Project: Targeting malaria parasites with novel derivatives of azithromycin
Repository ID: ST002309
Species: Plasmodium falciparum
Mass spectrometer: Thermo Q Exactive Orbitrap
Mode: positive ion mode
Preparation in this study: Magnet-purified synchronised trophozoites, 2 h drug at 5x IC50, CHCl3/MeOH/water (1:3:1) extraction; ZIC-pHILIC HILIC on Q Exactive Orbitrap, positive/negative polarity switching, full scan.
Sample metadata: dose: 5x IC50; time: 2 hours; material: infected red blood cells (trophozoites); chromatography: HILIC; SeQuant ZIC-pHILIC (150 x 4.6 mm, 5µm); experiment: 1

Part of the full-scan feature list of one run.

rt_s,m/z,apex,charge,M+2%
1271,175.144,1.3e5,1,-
1272,217.950,3.8e4,-,-
1278,340.327,4.7e4,-,-
1278,227.213,3.1e4,-,-
1280,298.187,3.2e4,-,-
1280,123.040,2.7e4,-,-
1281,97.991,7.1e4,-,-
1281,204.154,4.0e4,-,-
1290,96.957,2.9e4,-,-
1293,137.984,2.9e4,-,-
1295,252.163,1.5e5,2,-
1297,246.181,1.7e5,1,-
1299,362.789,2.9e4,2,-
1302,195.968,2.6e4,-,-
1303,162.929,6.4e4,-,-
1305,97.991,7.4e4,-,-
1305,202.922,3.8e4,-,-
1307,146.165,1.3e5,1,-
1316,97.991,7.2e4,-,-
1317,115.087,4.2e4,-,-
1322,116.071,1.7e5,1,-
1322,115.087,5.3e4,-,-
1322,272.233,3.7e4,-,-
1331,97.991,7.6e4,-,-
1333,176.924,2.6e4,-,-
1335,300.265,2.6e4,-,-
1336,498.402,5.0e4,-,-
1340,97.991,7.6e4,-,-
1343,97.991,7.8e4,-,-
1346,100.112,3.0e4,-,-
1351,189.135,4.4e4,-,-
1354,267.060,3.9e4,-,-
1356,243.063,2.6e4,-,-
1357,358.200,8.4e4,1,-
1357,148.110,3.7e4,-,-
1357,291.024,2.6e4,-,-
1358,226.086,6.1e4,1,-
1358,185.069,5.4e4,-,-
1358,231.069,2.7e4,-,-
1359,315.201,5.1e4,-,-
